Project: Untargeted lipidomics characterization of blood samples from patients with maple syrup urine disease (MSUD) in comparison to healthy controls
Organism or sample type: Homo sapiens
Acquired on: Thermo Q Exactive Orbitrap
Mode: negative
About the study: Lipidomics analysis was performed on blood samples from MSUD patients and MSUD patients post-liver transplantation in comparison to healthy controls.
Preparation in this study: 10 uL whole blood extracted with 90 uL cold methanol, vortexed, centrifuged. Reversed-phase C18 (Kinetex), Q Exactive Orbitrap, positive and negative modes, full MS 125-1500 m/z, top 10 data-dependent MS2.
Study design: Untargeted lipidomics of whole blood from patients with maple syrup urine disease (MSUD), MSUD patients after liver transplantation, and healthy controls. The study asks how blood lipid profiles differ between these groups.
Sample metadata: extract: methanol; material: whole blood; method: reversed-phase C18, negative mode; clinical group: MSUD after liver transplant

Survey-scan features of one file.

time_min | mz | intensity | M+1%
2.58 | 695.4196 | 6.0e4 | -
2.58 | 535.3408 | 5.6e4 | -
2.58 | 701.4404 | 5.6e4 | 43
2.58 | 617.4769 | 5.1e4 | -
2.58 | 696.4229 | 4.7e4 | -
2.58 | 674.4407 | 3.8e4 | -
2.59 | 893.5403 | 2.4e5 | 53
2.59 | 433.3324 | 2.1e5 | 29
2.59 | 282.2439 | 8.9e4 | -
2.59 | 646.4092 | 6.4e4 | -
2.59 | 849.5165 | 5.4e4 | -
2.59 | 243.1236 | 5.2e4 | -
2.59 | 381.3375 | 4.9e4 | -
2.59 | 383.3533 | 4.8e4 | -
2.59 | 876.5599 | 4.1e4 | -
2.59 | 311.2955 | 3.9e4 | -
2.59 | 634.4094 | 7.8e4 | -
2.59 | 1095.6432 | 7.0e4 | -
2.59 | 1206.5801 | 6.2e4 | 70
2.59 | 764.5089 | 5.6e4 | -
2.59 | 403.3065 | 3.9e4 | -
2.59 | 212.9787 | 3.3e4 | -
2.60 | 501.3952 | 1.2e5 | 33
2.60 | 1190.5854 | 8.6e4 | 82
2.60 | 754.4691 | 4.5e4 | -
2.60 | 513.3796 | 4.3e4 | -
2.60 | 915.6447 | 3.9e4 | -
2.61 | 914.5764 | 2.0e5 | -
2.61 | 441.3950 | 1.4e5 | -
2.61 | 652.4204 | 1.3e5 | -
2.61 | 948.5826 | 8.8e4 | -
2.61 | 473.3273 | 5.4e4 | -
2.61 | 958.6027 | 3.8e4 | -
2.62 | 610.4092 | 2.2e5 | 39
2.62 | 785.4825 | 1.2e5 | -
2.62 | 413.3062 | 1.1e5 | 35
2.62 | 473.2826 | 1.1e5 | -
2.62 | 998.6153 | 7.8e4 | 58
2.62 | 592.3970 | 6.5e4 | -
2.62 | 519.3891 | 6.4e4 | -
2.62 | 259.1186 | 5.5e4 | -
2.62 | 305.0233 | 5.2e4 | -
2.62 | 877.5083 | 5.0e4 | -
2.62 | 616.3984 | 4.5e4 | -
2.62 | 742.4676 | 4.4e4 | -
2.62 | 1006.6284 | 3.7e4 | -
2.62 | 910.5445 | 3.4e4 | -
2.62 | 213.0763 | 2.9e4 | -
2.63 | 816.5027 | 1.9e5 | 48
2.63 | 467.2865 | 1.4e5 | -
2.63 | 333.2798 | 1.4e5 | -
2.63 | 569.4790 | 5.4e4 | -
2.63 | 792.4812 | 5.1e4 | -
2.63 | 463.3795 | 4.0e4 | -
2.63 | 453.3950 | 3.5e4 | -
2.63 | 463.0120 | 3.4e4 | -
2.64 | 618.4141 | 2.3e5 | 37
2.64 | 915.5798 | 1.0e5 | -
2.64 | 864.5016 | 8.5e4 | -
2.64 | 242.1759 | 6.7e4 | -
2.64 | 697.4895 | 6.2e4 | -
2.64 | 774.4937 | 6.1e4 | -
2.64 | 1000.6275 | 5.2e4 | -
2.64 | 838.4870 | 4.8e4 | -
2.64 | 477.3949 | 4.6e4 | -
2.64 | 891.5249 | 3.7e4 | -
2.64 | 908.5870 | 3.6e4 | -
2.65 | 930.5699 | 2.7e5 | 57
2.65 | 856.5349 | 2.2e5 | 57
2.65 | 550.3515 | 1.6e5 | 47
2.65 | 478.3616 | 1.1e5 | -
2.65 | 667.4394 | 1.0e5 | -
2.65 | 509.3302 | 1.0e5 | -
2.65 | 903.9648 | 9.3e4 | -
2.65 | 527.3951 | 7.2e4 | -
2.65 | 409.3685 | 6.8e4 | -
2.65 | 808.4768 | 6.3e4 | -
2.65 | 199.1332 | 5.4e4 | -
2.66 | 479.3744 | 2.7e5 | 46
2.66 | 491.3379 | 1.3e5 | -
2.66 | 798.4929 | 6.2e4 | -
2.66 | 766.4681 | 5.2e4 | -
2.68 | 343.2850 | 2.1e5 | -
2.68 | 463.3454 | 1.9e5 | -
2.68 | 351.2512 | 1.5e5 | -
2.68 | 1010.5673 | 1.5e5 | -
2.68 | 757.6564 | 1.4e5 | -
2.68 | 539.5042 | 9.6e4 | -
2.68 | 445.3715 | 9.5e4 | -
2.68 | 873.6327 | 8.4e4 | -
2.68 | 295.2065 | 7.6e4 | -
2.68 | 168.9883 | 7.1e4 | -
2.68 | 527.4313 | 6.0e4 | -
2.68 | 185.0810 | 5.4e4 | -
2.68 | 273.0979 | 5.2e4 | -
2.68 | 145.0857 | 4.9e4 | -
2.68 | 187.0603 | 4.8e4 | -
2.68 | 915.5258 | 4.8e4 | -
2.68 | 299.1494 | 4.7e4 | -
2.68 | 315.2540 | 4.5e4 | -
